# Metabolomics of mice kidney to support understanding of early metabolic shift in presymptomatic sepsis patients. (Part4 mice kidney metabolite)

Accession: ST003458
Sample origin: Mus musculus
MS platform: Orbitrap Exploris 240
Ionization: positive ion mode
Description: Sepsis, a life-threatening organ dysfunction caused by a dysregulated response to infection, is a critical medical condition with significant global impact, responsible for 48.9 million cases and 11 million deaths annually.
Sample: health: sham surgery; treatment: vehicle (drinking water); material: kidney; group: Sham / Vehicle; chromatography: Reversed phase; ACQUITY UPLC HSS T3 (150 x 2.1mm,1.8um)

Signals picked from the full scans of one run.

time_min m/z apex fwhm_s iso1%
7.43 829.197 1.2e7 3 -
7.43 828.947 1.2e7 3 70
7.43 663.559 1.2e7 3 -
7.43 761.733 1.1e7 5 -
7.43 856.823 8.2e6 5 -
7.43 761.621 8.1e6 5 132
7.43 828.695 7.3e6 3 -
7.43 663.760 6.9e6 3 -
7.43 663.159 6.1e6 3 -
7.43 724.585 5.6e6 3 -
7.43 804.760 5.5e6 3 95
7.43 724.686 5.4e6 3 -
7.43 724.484 5.3e6 3 -
7.43 804.871 5.3e6 3 98
7.43 663.960 4.1e6 3 -
7.44 778.073 3.8e7 3 -
7.44 777.962 2.6e7 3 112
7.44 778.407 2.4e7 3 -
7.44 875.457 2.2e7 3 -
7.44 700.467 2.2e7 3 -
7.44 875.081 2.2e7 3 66
7.44 700.367 2.1e7 3 -
7.44 700.567 1.7e7 3 -
7.44 700.267 1.6e7 3 51
7.44 777.851 1.5e7 3 221
7.44 700.167 9.6e6 3 -
7.44 636.880 6.4e6 3 -
7.44 636.971 5.7e6 3 -
7.44 636.788 5.3e6 3 -
7.44 636.697 4.8e6 3 -
7.44 700.868 4.8e6 3 -
7.45 728.606 6.4e7 3 -
7.45 728.406 5.8e7 3 10
7.45 728.807 4.8e7 3 -
7.45 814.690 3.8e7 3 62
7.45 814.941 3.3e7 3 -
7.45 910.506 3.3e7 3 8
7.45 651.954 3.3e7 3 -
7.45 910.255 3.1e7 3 76
7.45 728.205 3.1e7 3 37
7.45 652.154 3.0e7 3 -
7.45 875.331 2.9e7 3 -
7.45 729.007 2.8e7 3 -
7.45 875.206 2.6e7 3 -
7.45 607.172 2.2e7 3 74
7.45 652.355 2.1e7 3 -
7.45 814.440 1.9e7 3 68
7.45 651.753 1.6e7 3 21
7.45 700.667 1.5e7 3 -
7.45 910.004 1.5e7 3 92
7.45 607.005 1.1e7 3 178
7.45 875.707 1.1e7 3 -
7.45 874.956 1.0e7 4 -
7.45 652.555 9.9e6 3 -
7.45 733.002 5.7e6 3 -
7.45 543.462 5.5e6 3 61
7.45 875.833 5.2e6 3 -
7.45 732.802 4.4e6 3 -
7.48 748.420 1.7e7 3 -
7.48 748.621 1.1e7 3 -
7.48 748.219 1.1e7 3 -
7.48 797.445 7.0e6 6 -
7.48 748.821 5.7e6 3 -
7.48 797.645 4.9e6 7 -
7.48 664.872 4.2e6 6 -
7.49 646.696 8.5e6 3 -
7.49 803.246 6.2e6 3 -
7.49 669.874 4.7e6 3 -
7.49 803.646 4.7e6 3 -
7.49 803.445 4.7e6 3 -
7.49 759.622 4.3e6 3 -
7.49 640.362 4.0e6 3 -
7.50 771.036 1.1e9 3 4
7.50 770.837 1.1e9 3 11
7.50 771.236 9.0e8 3 1
7.50 642.698 5.8e8 3 1
7.50 771.436 5.5e8 3 -
7.50 770.637 5.2e8 3 53
7.50 642.532 4.9e8 3 87
7.50 643.031 2.8e8 3 -
7.50 642.365 2.3e8 3 22
7.50 963.293 1.6e8 3 77
7.50 963.544 1.5e8 3 8
7.50 963.042 6.9e7 3 91
7.50 85.671 5.4e7 3 -
7.50 85.649 5.0e7 3 -
7.50 775.432 4.5e7 3 -
7.50 85.694 4.2e7 2 -
7.50 775.633 3.9e7 3 -
7.50 775.232 3.6e7 4 11
7.50 551.028 2.8e7 4 -
7.50 550.885 2.7e7 3 -
7.50 85.716 2.5e7 3 -
7.50 775.031 2.4e7 3 42
7.50 85.627 2.4e7 3 -
7.50 781.820 2.3e7 3 11
7.50 775.833 2.3e7 3 22
7.50 551.171 2.2e7 3 -
7.50 782.021 2.1e7 3 -
7.50 646.361 2.1e7 3 -
7.50 781.619 2.0e7 3 19
7.50 782.220 1.6e7 3 -
7.50 646.194 1.6e7 3 89
7.50 651.517 1.5e7 3 90
7.50 551.315 1.5e7 3 -
7.50 202.078 1.4e7 4 -
7.50 550.741 1.4e7 3 -
7.50 781.418 1.4e7 3 -
7.50 651.684 1.4e7 4 80
7.50 767.831 1.3e7 3 -
7.50 71.449 1.3e7 3 -
7.50 768.032 1.3e7 3 -
7.50 85.738 1.2e7 3 -
7.50 782.421 1.1e7 3 -
7.50 71.375 1.1e7 3 -
7.50 768.233 8.4e6 3 -
7.50 762.428 8.2e6 3 -
7.50 767.631 7.3e6 3 -
7.50 640.027 7.3e6 3 -
7.50 107.034 6.7e6 3 -
7.50 551.458 6.7e6 3 -
7.50 107.061 6.3e6 3 -
7.50 786.215 5.8e6 3 -
7.50 768.432 5.3e6 3 -
7.50 633.019 5.2e6 3 -
7.50 71.467 5.2e6 3 -
7.50 762.227 5.1e6 3 -
7.50 203.086 4.8e6 3 -
7.50 107.089 4.7e6 3 -
7.50 779.630 4.5e6 3 -
7.50 762.031 4.5e6 3 -
7.51 703.634 2.8e7 3 43
7.51 703.384 1.7e7 3 139
7.51 937.509 1.1e7 3 159
7.51 776.972 7.2e6 3 -
7.51 646.027 6.7e6 3 -
7.51 969.039 6.6e6 3 -
7.51 651.351 6.4e6 3 -
7.51 968.789 4.5e6 4 -
7.52 906.298 9.5e6 3 100
7.52 777.116 9.5e6 3 -
7.52 777.259 6.4e6 3 -
7.52 906.133 6.1e6 3 158
7.53 930.811 4.9e6 3 85
7.53 798.125 4.7e6 2 -
7.53 797.982 4.6e6 3 -
7.53 798.269 4.1e6 2 -
7.54 187.126 1.0e7 3 -
7.54 797.044 5.6e6 3 -
7.54 664.538 5.5e6 4 -
7.54 664.371 4.4e6 3 89
7.55 797.244 6.5e6 3 -
7.55 783.639 4.4e6 3 -
7.57 214.090 4.5e6 3 -
7.60 743.424 1.9e7 3 9
7.60 743.625 1.9e7 3 -
7.60 619.855 1.7e7 3 -
7.60 619.688 1.7e7 3 84
7.60 743.825 1.5e7 3 -
7.60 743.224 9.4e6 3 44
7.60 744.026 8.2e6 3 -
7.60 619.521 7.4e6 3 16
7.60 620.189 7.4e6 3 -
7.60 364.197 7.2e6 3 17
7.60 929.279 5.3e6 3 -
7.60 369.152 4.5e6 3 -
7.65 683.379 6.5e7 3 97
7.65 820.654 2.4e7 3 -
7.65 570.423 8.0e6 3 30
7.65 246.243 5.7e6 3 -
7.65 586.040 5.4e6 3 -
7.65 824.449 5.3e6 3 -
7.65 687.210 4.7e6 3 -
7.66 683.546 7.6e7 3 2
7.66 820.053 7.6e7 3 6
7.66 820.253 6.3e7 3 3
7.66 819.853 6.1e7 3 16
7.66 820.454 4.1e7 3 -
7.66 683.879 3.9e7 3 -
7.66 683.212 2.8e7 3 35
7.66 819.653 2.7e7 3 -
7.66 586.183 4.8e6 3 -
7.66 585.897 4.5e6 3 -
7.66 687.042 4.3e6 3 93
7.72 226.180 1.3e7 3 14
7.72 244.191 5.1e6 3 -
7.72 266.173 4.3e6 3 -
7.76 228.196 7.0e7 3 15
7.76 163.112 3.4e7 3 12
7.76 282.204 2.7e7 3 15
7.76 250.178 1.5e7 4 15
7.76 193.159 6.0e6 3 14
7.76 211.169 5.8e6 4 14
7.76 135.080 4.8e6 3 -
7.82 87.080 2.4e7 9 -
7.83 223.064 2.8e7 3 -
7.83 263.056 5.6e6 3 -
7.85 87.080 2.6e7 3 -
7.86 158.154 4.8e6 3 9
7.88 327.008 1.5e7 3 10
